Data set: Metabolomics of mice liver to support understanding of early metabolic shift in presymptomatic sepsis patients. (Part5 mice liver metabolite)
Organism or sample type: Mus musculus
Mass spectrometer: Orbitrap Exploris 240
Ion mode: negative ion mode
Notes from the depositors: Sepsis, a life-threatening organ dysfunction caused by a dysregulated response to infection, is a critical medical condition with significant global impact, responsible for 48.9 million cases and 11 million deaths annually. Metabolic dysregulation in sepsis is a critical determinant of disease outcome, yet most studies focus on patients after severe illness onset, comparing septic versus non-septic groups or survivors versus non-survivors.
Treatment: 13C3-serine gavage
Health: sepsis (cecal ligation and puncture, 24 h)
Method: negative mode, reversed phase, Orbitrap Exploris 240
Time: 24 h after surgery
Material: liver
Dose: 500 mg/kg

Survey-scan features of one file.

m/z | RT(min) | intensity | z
463.794 | 0.31 | 1.1e5 | -
274.859 | 0.31 | 1.0e5 | -
100.904 | 0.31 | 6.8e4 | -
280.869 | 0.31 | 5.7e4 | -
161.926 | 0.31 | 5.7e4 | -
116.928 | 0.32 | 2.2e5 | -
349.868 | 0.32 | 1.1e5 | -
362.875 | 0.32 | 9.7e4 | 1
611.718 | 0.32 | 8.8e4 | 1
232.931 | 0.32 | 8.3e4 | -
138.860 | 0.32 | 7.2e4 | -
180.900 | 0.33 | 3.8e5 | -
344.866 | 0.33 | 3.1e5 | 1
136.910 | 0.33 | 2.8e5 | -
326.830 | 0.33 | 2.8e5 | 1
308.864 | 0.33 | 2.6e5 | -
307.856 | 0.33 | 2.6e5 | -
144.943 | 0.33 | 1.7e5 | -
159.869 | 0.33 | 1.3e5 | -
196.941 | 0.33 | 1.2e5 | -
182.897 | 0.33 | 1.2e5 | -
416.797 | 0.33 | 1.1e5 | 1
100.905 | 0.33 | 1.1e5 | -
554.720 | 0.33 | 1.1e5 | 1
188.933 | 0.33 | 1.1e5 | -
334.864 | 0.33 | 1.0e5 | -
145.941 | 0.33 | 9.5e4 | -
262.858 | 0.33 | 9.5e4 | -
121.913 | 0.33 | 9.3e4 | -
138.907 | 0.33 | 9.3e4 | -
453.786 | 0.33 | 9.0e4 | -
330.887 | 0.33 | 7.9e4 | -
335.862 | 0.33 | 7.4e4 | -
252.829 | 0.33 | 7.2e4 | -
189.932 | 0.33 | 7.1e4 | -
148.919 | 0.33 | 7.1e4 | -
92.920 | 0.33 | 6.9e4 | -
408.789 | 0.33 | 6.5e4 | -
188.941 | 0.33 | 6.3e4 | -
321.872 | 0.33 | 6.2e4 | -
270.866 | 0.33 | 6.0e4 | -
316.870 | 0.33 | 5.6e4 | -
147.939 | 0.33 | 5.4e4 | -
203.906 | 0.33 | 5.3e4 | -
197.940 | 0.34 | 1.1e5 | -
482.790 | 0.34 | 9.7e4 | -
200.933 | 0.34 | 9.6e4 | -
298.835 | 0.34 | 7.4e4 | -
197.890 | 0.34 | 6.4e4 | -
163.929 | 0.34 | 6.4e4 | -
142.947 | 0.34 | 6.0e4 | -
159.887 | 0.34 | 6.0e4 | -
207.919 | 0.34 | 6.0e4 | -
342.871 | 0.34 | 5.7e4 | -
153.900 | 0.34 | 5.6e4 | -
461.795 | 0.36 | 1.3e5 | 1
484.789 | 0.36 | 5.3e4 | -
100.953 | 0.36 | 5.2e4 | -
459.799 | 0.37 | 5.2e4 | -
178.880 | 0.38 | 6.6e4 | -
232.764 | 0.39 | 1.3e5 | -
234.761 | 0.39 | 9.8e4 | -
210.885 | 0.39 | 7.7e4 | -
199.936 | 0.40 | 7.1e4 | -
230.766 | 0.43 | 8.4e4 | -
315.864 | 0.54 | 8.6e4 | -
89.024 | 0.69 | 2.9e5 | 1
255.822 | 0.69 | 5.2e4 | -
163.847 | 0.76 | 1.5e5 | -
209.834 | 0.76 | 1.2e5 | -
189.870 | 0.76 | 1.2e5 | -
213.873 | 0.76 | 8.9e4 | -
220.909 | 0.76 | 7.3e4 | -
143.884 | 0.77 | 8.5e4 | -
123.878 | 0.77 | 8.4e4 | -
102.949 | 0.80 | 3.6e5 | -
205.840 | 0.84 | 3.4e5 | -
187.874 | 0.84 | 1.7e5 | -
248.904 | 0.84 | 9.2e4 | -
148.879 | 0.84 | 7.7e4 | -
265.890 | 0.84 | 7.3e4 | -
145.881 | 0.84 | 5.4e4 | -
207.837 | 0.86 | 3.6e5 | -
219.863 | 0.86 | 1.6e5 | -
161.850 | 0.86 | 1.5e5 | -
210.879 | 0.86 | 5.1e4 | -
102.949 | 0.87 | 3.4e5 | -
242.887 | 0.87 | 5.4e4 | -
223.902 | 0.88 | 1.4e5 | -
129.867 | 0.88 | 1.3e5 | -
238.875 | 0.88 | 1.1e5 | -
275.919 | 0.88 | 8.9e4 | -
293.885 | 0.88 | 7.6e4 | -
352.853 | 0.88 | 7.0e4 | -
141.912 | 0.88 | 5.4e4 | -
199.899 | 0.89 | 2.0e5 | -
153.913 | 0.89 | 1.7e5 | -
133.907 | 0.89 | 1.2e5 | -
169.907 | 0.89 | 7.2e4 | -
212.882 | 0.89 | 6.8e4 | -
162.893 | 0.89 | 6.3e4 | -
155.910 | 0.89 | 5.7e4 | -
117.936 | 0.89 | 5.6e4 | -
158.908 | 0.89 | 5.4e4 | -
136.910 | 0.90 | 3.3e5 | -
89.024 | 0.90 | 3.3e5 | -
126.881 | 0.90 | 3.2e5 | -
170.941 | 0.90 | 3.2e5 | -
163.941 | 0.90 | 3.1e5 | -
239.903 | 0.90 | 3.1e5 | -
344.866 | 0.90 | 2.7e5 | -
170.871 | 0.90 | 2.5e5 | -
128.878 | 0.90 | 2.0e5 | -
123.902 | 0.90 | 1.8e5 | -
154.947 | 0.90 | 1.7e5 | -
143.935 | 0.90 | 1.7e5 | -
172.868 | 0.90 | 1.6e5 | -
326.830 | 0.90 | 1.4e5 | 1
334.838 | 0.90 | 1.4e5 | 1
257.914 | 0.90 | 1.3e5 | -
207.976 | 0.90 | 1.1e5 | -
138.907 | 0.90 | 9.7e4 | -
197.890 | 0.90 | 9.4e4 | -
150.983 | 0.90 | 9.3e4 | -
179.981 | 0.90 | 9.0e4 | -
210.885 | 0.90 | 9.0e4 | -
92.920 | 0.90 | 8.9e4 | -
189.858 | 0.90 | 8.9e4 | -
152.978 | 0.90 | 8.8e4 | -
163.929 | 0.90 | 7.5e4 | -
248.887 | 0.90 | 7.4e4 | -
258.916 | 0.90 | 7.1e4 | -
149.887 | 0.90 | 7.0e4 | -
207.919 | 0.90 | 6.7e4 | -
275.880 | 0.90 | 6.4e4 | -
285.909 | 0.90 | 6.3e4 | -
335.862 | 0.90 | 5.9e4 | -
215.926 | 0.90 | 5.7e4 | -
228.960 | 0.90 | 5.3e4 | -
160.893 | 0.90 | 5.2e4 | -
162.839 | 0.92 | 3.8e5 | -
233.931 | 0.92 | 1.7e5 | -
187.861 | 0.92 | 1.5e5 | -
197.808 | 0.93 | 6.3e4 | -
210.950 | 0.94 | 5.7e4 | -
195.811 | 0.94 | 5.5e4 | -
160.842 | 0.95 | 3.8e5 | -
229.874 | 0.95 | 3.0e5 | -
164.836 | 0.95 | 1.3e5 | -
256.955 | 0.95 | 1.3e5 | -
183.848 | 0.95 | 1.2e5 | -
231.871 | 0.95 | 1.1e5 | -
133.907 | 0.95 | 1.0e5 | -
153.900 | 0.95 | 8.2e4 | -
246.965 | 0.95 | 7.9e4 | -
185.845 | 0.95 | 7.5e4 | -
238.858 | 0.95 | 7.3e4 | -
193.877 | 0.95 | 6.9e4 | -
219.845 | 0.97 | 1.8e5 | -
221.842 | 0.97 | 1.1e5 | -
205.936 | 0.99 | 7.4e4 | -
402.917 | 1.00 | 3.9e5 | 1
386.939 | 1.00 | 3.5e5 | -
316.898 | 1.00 | 2.5e5 | -
154.933 | 1.00 | 2.1e5 | -
418.891 | 1.00 | 1.7e5 | 1
387.940 | 1.00 | 1.7e5 | -
388.937 | 1.00 | 1.6e5 | -
327.877 | 1.00 | 1.6e5 | -
268.913 | 1.00 | 1.5e5 | -
275.906 | 1.00 | 1.5e5 | -
116.986 | 1.00 | 1.5e5 | -
289.949 | 1.00 | 1.4e5 | 1
284.908 | 1.00 | 1.3e5 | -
178.949 | 1.00 | 1.2e5 | -
270.910 | 1.00 | 1.2e5 | -
308.866 | 1.00 | 1.2e5 | -
320.886 | 1.00 | 1.2e5 | -
115.990 | 1.00 | 1.1e5 | -
286.905 | 1.00 | 1.1e5 | -
340.946 | 1.00 | 1.1e5 | -
102.989 | 1.00 | 9.3e4 | -
244.964 | 1.00 | 9.3e4 | -
262.930 | 1.00 | 7.6e4 | -
260.919 | 1.00 | 6.1e4 | -
389.887 | 1.00 | 5.2e4 | -
110.943 | 1.02 | 1.9e5 | -
325.881 | 1.02 | 1.8e5 | -
146.901 | 1.02 | 1.5e5 | -
144.904 | 1.02 | 1.5e5 | -
274.879 | 1.02 | 1.4e5 | -
276.876 | 1.02 | 1.3e5 | 1
156.930 | 1.02 | 1.2e5 | -
188.894 | 1.02 | 1.1e5 | -
112.940 | 1.02 | 1.1e5 | -
102.911 | 1.02 | 9.6e4 | -
100.914 | 1.02 | 9.3e4 | -
434.867 | 1.02 | 8.0e4 | -
190.891 | 1.02 | 7.9e4 | -
198.923 | 1.02 | 7.6e4 | -
